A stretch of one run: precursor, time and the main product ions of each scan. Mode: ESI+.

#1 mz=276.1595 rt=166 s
strong (>30%): 120.084 130.088 176.106 129.106 136.078 110.077 147.116
medium (5-30%): 84.086 230.141 248.162 186.093 177.113 88.044 175.120 259.146 129.073 158.094 91.059 131.092 148.117 170.100 115.092

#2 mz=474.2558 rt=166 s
strong (>30%): 201.123 178.072 197.126 175.118
medium (5-30%): 231.097 243.134 183.115 129.105 136.076 229.116 215.137 147.116 143.122 171.112 472.320 116.074 130.090 185.165 84.049 226.118 203.102 129.071

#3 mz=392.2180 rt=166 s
strong (>30%): 244.164 147.115 136.078 229.093 129.106
medium (5-30%): 102.060 86.100 120.084 110.077 212.067 175.119 130.089 244.126 171.112 355.196 143.120 173.129 230.136 195.041 215.138 261.143 183.152

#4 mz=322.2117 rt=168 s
strong (>30%): 151.124 235.179 278.218 322.208
medium (5-30%): 280.197 152.127 150.117 276.201 279.212 234.197 219.182 236.199 120.085
weak (<5%): 110.075 84.087 177.139 110.087 149.106 164.131 163.126 128.110 86.101

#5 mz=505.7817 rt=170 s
strong (>30%): 427.740 456.251 428.241 283.139 505.788 169.098
medium (5-30%): 340.160 155.083 226.119 275.171 157.100 258.146 129.106 147.116 141.104 254.151 428.745 426.233 127.090 422.201 456.754 439.228

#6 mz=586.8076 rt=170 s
strong (>30%): 208.064 378.198 247.106 162.056 378.165
medium (5-30%): 147.079 190.048 544.786 129.101 377.176 147.115 209.061 379.149 231.095 246.044 545.293 228.133 572.350 217.083 584.284 263.140 443.216

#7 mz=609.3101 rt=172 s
strong (>30%): 208.061 505.783 572.334
medium (5-30%): 162.057 129.102 403.245 506.283 190.050 296.197 427.733 439.234 147.114 215.143 488.309 209.064 325.197 428.247 401.194 607.310 456.248 243.135 157.100

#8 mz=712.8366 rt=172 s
strong (>30%): 208.061 505.788 506.283
medium (5-30%): 190.051 209.064 427.741 162.057 505.257 504.268 279.142 507.220 157.096
weak (<5%): 399.735 506.227 191.050 508.236 325.180 254.157 302.205 203.101 572.328 710.381

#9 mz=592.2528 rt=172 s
strong (>30%): 276.133 120.084 488.726 347.170 489.227 424.697
medium (5-30%): 458.233 319.174 573.258 343.207 219.112 277.136 205.097 425.198 489.729 272.169 177.102 191.119 121.087 348.171 129.068 208.060

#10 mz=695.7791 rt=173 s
strong (>30%): 488.726 489.227
medium (5-30%): 630.281 276.133 489.729 347.170 120.084 424.696 631.284
weak (<5%): 425.198 490.226 208.061 319.174 573.259 348.172 272.171 453.209 458.231 277.135 343.208 231.112

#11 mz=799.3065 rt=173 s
strong (>30%): 488.725 489.228
medium (5-30%): 489.729 208.059 276.134 347.169 630.282
weak (<5%): 490.228 591.301 272.171 424.697 701.322 120.085 588.290 590.306

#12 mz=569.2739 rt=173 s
strong (>30%): 215.139 233.094 205.098 489.261 160.081 356.191 328.194 208.056 162.056 215.085 344.126 190.048
medium (5-30%): 234.142 104.056 189.086 136.080 120.084 231.098 203.103 216.140 129.105 147.078

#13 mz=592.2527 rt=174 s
strong (>30%): 276.133 120.084 488.729 347.170
medium (5-30%): 489.232 424.698 343.208 573.265 219.113 458.235 319.174 277.136 177.102 272.171 191.118 205.098 129.069 425.195 231.112 121.087 208.060 376.195

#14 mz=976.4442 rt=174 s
strong (>30%): 976.449
medium (5-30%): 343.210
weak (<5%): 371.104 677.312 974.439 188.058 974.534 392.176 629.325 242.142 973.499 274.073 593.250 621.329 344.210 561.243 446.265 201.101 615.283 318.159 504.254 665.861

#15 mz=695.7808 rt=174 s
strong (>30%): 488.725 276.134 489.228 630.278 347.169 120.083 208.060
medium (5-30%): 489.729 458.228 319.173 343.205 631.298 277.132 424.698 272.171 693.316 273.173 693.374 573.266 453.208 203.104 445.737

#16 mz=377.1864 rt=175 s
strong (>30%): 218.104 120.086 175.120 129.105
medium (5-30%): 377.191 200.092 200.137 147.116 136.078 201.127 260.195 86.101 276.163 202.106 176.109 117.058 169.099 323.196 173.131 359.181 110.076 155.082

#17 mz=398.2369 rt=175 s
strong (>30%): 199.181 175.120 86.102 227.175
medium (5-30%): 141.104 384.186 156.079 169.100 110.077 227.102 341.183 200.182 354.199 342.166 199.107 158.095 244.125 343.163 287.134 150.093 116.074 186.113

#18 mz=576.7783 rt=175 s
strong (>30%): 120.084 221.130 249.122 574.335 176.109
medium (5-30%): 573.334 444.214 333.176 222.134 574.265 461.234 217.084 204.135 208.061 315.162 162.058 231.116 215.138 121.089 313.116 364.147 199.071

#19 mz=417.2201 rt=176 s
strong (>30%): 288.203 203.104 162.057 186.089 201.124 231.097 175.119 143.120 129.105 190.053 208.061
medium (5-30%): 185.093 86.103 169.063 183.114 136.079 228.131 140.076 285.159 197.129 229.120 127.089

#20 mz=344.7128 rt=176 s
strong (>30%): 186.123 147.118 130.090 141.104 129.105 201.124 86.103 120.083
medium (5-30%): 136.082 159.116 183.151 169.098 214.113 127.088 175.117 187.113 197.132 311.164 110.077 116.076 84.086 183.113

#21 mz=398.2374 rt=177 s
strong (>30%): 199.181 175.121 86.101 227.175 384.186
medium (5-30%): 141.104 227.102 169.098 341.181 199.108 110.075 342.165 244.128 200.185 129.105 287.133 176.125 136.079 385.189 185.127 157.135 324.153

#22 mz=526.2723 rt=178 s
strong (>30%): 173.130
medium (5-30%): 201.124 487.286 223.110 174.132 86.101 319.197 270.143 136.075 288.155 129.106 120.086 147.115
weak (<5%): 341.180 215.142 204.132 187.143 251.103 169.100 218.152 312.168 366.182

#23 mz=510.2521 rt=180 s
strong (>30%): 203.068 260.088 345.174 447.217 229.154 258.147 147.116 327.167 187.147 281.088
medium (5-30%): 187.111 201.126 296.123 394.174 508.288 219.131 143.119 185.130 259.103 213.161 279.097 181.097

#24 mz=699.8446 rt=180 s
strong (>30%): 229.155
medium (5-30%): 699.848 230.155 697.325 360.142 357.253 300.122
weak (<5%): 681.278 366.196 272.103 355.117 458.235 167.083 129.105 186.124 386.166 698.285 381.210 343.159 198.084 388.148 371.198

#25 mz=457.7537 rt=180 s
strong (>30%): 215.138 136.078 243.133 129.105 272.160 229.155 86.102 439.099 185.164
medium (5-30%): 201.121 175.120 183.150 110.077 243.088 199.145 207.111 359.134 227.099 283.148 213.158 171.115 201.088

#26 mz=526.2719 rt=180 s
strong (>30%): 173.129 244.166 169.097 129.105 147.113
medium (5-30%): 136.080 201.123 120.083 346.125 244.131 169.134 215.136 186.129 86.102 246.180 187.146 174.134 524.244 211.145 197.133 185.092 175.116

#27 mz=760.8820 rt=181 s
strong (>30%): 431.175 413.166 342.131
medium (5-30%): 759.353 360.140 414.173 240.133 670.312 758.467 545.796 432.182 758.403 758.858 612.341 599.265 241.080 546.296 431.128 343.132 259.107 613.325 758.332

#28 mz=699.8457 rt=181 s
strong (>30%): 229.156
medium (5-30%): 699.848 129.106 697.350 201.123 230.156 173.124 348.127 529.296 251.147 696.371 132.107 274.141 697.284 243.131 357.250 469.284 543.266 389.160 244.163 147.082 229.127

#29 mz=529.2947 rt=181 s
strong (>30%): 173.129 129.105 244.167 201.125 169.097 169.135 147.115 197.130 529.297 229.154 230.078 86.101
medium (5-30%): 242.148 215.139 187.109 141.105 214.120 130.088 213.124 211.142 294.216 216.098

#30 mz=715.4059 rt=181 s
strong (>30%): 715.411 348.130 370.109
medium (5-30%): 330.126 600.383 201.124 243.131 129.105 357.174 230.119 185.129 235.112 213.090 229.151 244.164 342.134 175.119 371.212 270.145 369.174 84.087 244.095

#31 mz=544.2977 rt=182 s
strong (>30%): 185.166 201.125 300.156
medium (5-30%): 348.130 197.129 213.162 173.128 215.141 187.107 227.172 120.084 217.082 175.116 136.080 258.147 314.205 544.302 243.136 173.094 143.118 229.116 159.078

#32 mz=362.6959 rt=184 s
strong (>30%): 120.084 248.161 187.144 147.115
medium (5-30%): 263.138 176.107 129.107 221.129 215.138 229.121 130.091 103.058 110.077 175.121 201.127 121.085 86.101 136.079 230.148 84.087 345.175 217.083

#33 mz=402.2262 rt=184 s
strong (>30%): 187.108 187.145 244.166 201.124 197.127 136.076 215.138 147.115 129.104 175.119 110.075 86.101 173.129 159.116
medium (5-30%): 215.103 120.084 157.136 130.090 199.183 213.160 102.060 185.168

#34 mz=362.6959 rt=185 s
strong (>30%): 120.084 263.137 147.115
medium (5-30%): 187.147 248.157 176.107 86.101 129.106 130.089 229.120 183.113 110.076 171.113 213.088 197.128 136.076 200.138 158.095 264.142 244.133 140.109 169.130

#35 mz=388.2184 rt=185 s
strong (>30%): 227.102 199.111 147.116 120.083 86.101 218.150 157.137 374.171 129.104 130.088
medium (5-30%): 365.214 110.075 249.124 277.118 201.121 169.102 175.119 102.062 213.069 185.129 195.113 231.105

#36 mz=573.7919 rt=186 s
strong (>30%): 573.797 129.104 571.346 147.116 244.129 258.148 275.173 146.065 357.175 257.161 226.119 130.092 215.142 240.133 374.240 174.059
medium (5-30%): 201.125 229.120 228.137 185.129 269.172 485.264

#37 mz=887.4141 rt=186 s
strong (>30%): 429.209 887.411
medium (5-30%): 430.212 411.194 401.211 885.445 884.392 474.268 340.157 412.194 431.176 330.142 627.300 271.134 884.460 885.376 646.349
weak (<5%): 312.129 360.216 263.145 673.813 673.332

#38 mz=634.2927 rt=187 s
strong (>30%): 235.109 631.358 263.105 385.240 204.137 367.231
medium (5-30%): 260.196 357.254 203.105 632.334 632.372 247.126 364.149 189.089 272.158 372.179 354.165 505.171 147.114 217.083 333.182 585.359

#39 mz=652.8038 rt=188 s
strong (>30%): 652.803 129.105 244.128 226.117
medium (5-30%): 147.113 276.153 258.142 389.234 355.157 373.172 544.203 102.059 84.086 650.314 314.167 187.110 243.137 240.134 277.155 130.107 244.167 337.153

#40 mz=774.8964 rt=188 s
strong (>30%): 413.166 431.177 342.129 360.138
medium (5-30%): 414.166 432.180 670.304 640.375 240.130 772.427 361.144 599.273 343.132 387.155 773.346 259.090 479.261 332.142 241.081 213.089 671.305 169.095

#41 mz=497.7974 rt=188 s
strong (>30%): 284.158 189.087 428.288 136.079 171.077 129.108 183.149 267.131 266.148 201.123 147.113 218.149
medium (5-30%): 185.166 130.089 211.145 116.076 347.211 187.108 215.136 86.101 161.092 282.179

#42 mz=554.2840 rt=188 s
strong (>30%): 537.307 256.163 157.135 185.128 201.122 136.077 229.118 215.136 300.154 519.275 276.149 211.141 129.105 175.121 187.112 102.059 182.084 375.222 554.287 214.122 538.301 292.129

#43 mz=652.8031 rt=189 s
strong (>30%): 185.129 652.806 129.106 147.114 244.131 157.137 226.118 246.178 314.171
medium (5-30%): 258.107 215.142 650.852 355.159 389.231 650.323 375.215 649.309 130.108 258.144 102.058 276.154 373.174

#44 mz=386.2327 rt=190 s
strong (>30%): 129.105 175.120 86.102 244.166 187.074 258.108 199.181 155.084 159.081 120.084 229.116
medium (5-30%): 110.076 173.129 147.114 130.089 300.154 342.215 226.154 143.121 215.138 197.135 185.130

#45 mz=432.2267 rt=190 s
strong (>30%): 185.166 227.104 199.108 86.102 318.176
medium (5-30%): 204.136 215.139 187.145 213.162 329.178 129.106 301.149 147.115 340.187 263.139 120.083 258.142 217.136 183.148 243.132 245.125 187.110

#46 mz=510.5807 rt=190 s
strong (>30%): 136.078 251.149 488.280 417.246 223.155 175.119 304.161
medium (5-30%): 489.280 110.075 201.089 493.247 102.058 287.133 86.102 242.150 379.204 252.110 173.094 361.194 422.215 418.245 380.169

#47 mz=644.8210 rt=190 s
strong (>30%): 214.119 285.155 529.225
medium (5-30%): 232.141 400.181 602.320 628.291 416.260 430.156 512.201 186.090 197.093 383.154 644.817 316.117 530.232 215.122 286.158 603.329 511.209 186.124 345.222

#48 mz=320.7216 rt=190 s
strong (>30%): 244.166 162.057
medium (5-30%): 147.115 143.119 129.104 120.084 199.181 226.156 110.077 245.167 130.087 175.121 227.170 171.115 211.146 86.102 207.116 121.089 185.167 173.126 158.094
weak (<5%): 144.085

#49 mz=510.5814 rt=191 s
strong (>30%): 136.078 488.279 175.121 251.149 417.244 223.155
medium (5-30%): 110.075 304.160 86.102 201.087 102.059 173.092 489.281 287.133 493.250 252.110 195.089 309.128 269.125 380.167 155.084 422.207

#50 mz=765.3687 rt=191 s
strong (>30%): 765.370
medium (5-30%): 365.190 377.145 762.401 763.386 213.161 761.410 366.197 520.244 427.241 710.358 185.136 173.135 747.352 504.179 358.166 232.089 175.120 493.257 573.316 243.135 360.186

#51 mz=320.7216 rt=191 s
strong (>30%): 244.163 120.083 166.088 143.120 147.114 162.059
medium (5-30%): 129.105 245.170 223.108 110.075 130.090 177.107 164.106 226.154 173.131 175.119 86.103 84.090 183.146 157.099 171.094 144.086

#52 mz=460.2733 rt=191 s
strong (>30%): 175.108 203.103 187.146 244.129 215.140 130.089 147.115 157.137 129.105 201.124 86.102 185.094 173.094 228.133 157.099 248.159 129.067 294.179 183.146
medium (5-30%): 229.118 185.164 187.106

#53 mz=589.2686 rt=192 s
strong (>30%): 157.135 185.129
medium (5-30%): 284.193 86.101 186.132 158.138 215.139 201.125 185.167 589.276
weak (<5%): 587.401 387.222 213.157 187.141 147.115 146.062 192.067 136.081 497.207 399.263 587.298 229.116

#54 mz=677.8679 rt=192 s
strong (>30%): 185.129 677.871 484.247 157.136 186.089 300.128 370.207 676.339 260.193
medium (5-30%): 228.136 259.175 215.141 467.224 147.115 488.275 559.346 485.246 359.264 243.108 439.224 242.148 299.175

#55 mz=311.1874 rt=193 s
strong (>30%): 110.075 235.119 157.136 207.125 166.061 209.102
medium (5-30%): 181.106 162.103 86.101 136.080 236.123 138.070 217.108 306.155 116.073 120.081 309.181 219.087 167.070 156.076 111.075 130.096

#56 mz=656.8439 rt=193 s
strong (>30%): 229.116 542.795 543.294 201.124 192.067 268.165
medium (5-30%): 470.285 155.083 230.122 146.061 215.141 174.054 655.291 185.167 213.159 466.226 452.289 543.798 327.205 426.275 242.148 325.187

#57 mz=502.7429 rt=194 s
strong (>30%): 235.108 183.150 243.134 371.696 211.144 215.138
medium (5-30%): 175.120 120.085 461.206 236.110 263.102 197.128 129.105 86.100 372.188 110.075 244.138 173.094 261.143 217.090 229.150 189.088

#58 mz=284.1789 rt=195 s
strong (>30%): 110.075 178.135 175.120 223.156 251.150
medium (5-30%): 233.140 157.135 86.102 116.075 158.095 271.172 130.102 84.049 224.154 156.118 252.153 179.136 83.066 166.063 185.127 206.129 250.169

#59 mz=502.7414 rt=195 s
strong (>30%): 235.108 183.150 215.139 243.132
medium (5-30%): 120.085 211.142 175.119 371.692 173.096 201.125 236.114 263.104 217.095 147.116 311.183 136.079 284.123 187.147 159.089 461.208 129.107 300.153

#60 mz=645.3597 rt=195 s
strong (>30%): 328.185 300.154 399.223 213.160 185.166
medium (5-30%): 246.145 187.072 229.118 329.187 133.064 371.225 413.237 512.305 400.226 301.158 185.130 484.311 272.159 286.137 86.102 385.242 253.228

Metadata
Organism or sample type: Mus musculus
Mass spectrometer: maXis 4G
Treatment: taurocholic acid gavage
Extract: methanol-water (7:3)
Material: caecum
Title: Bile acids gavage experiment
MassIVE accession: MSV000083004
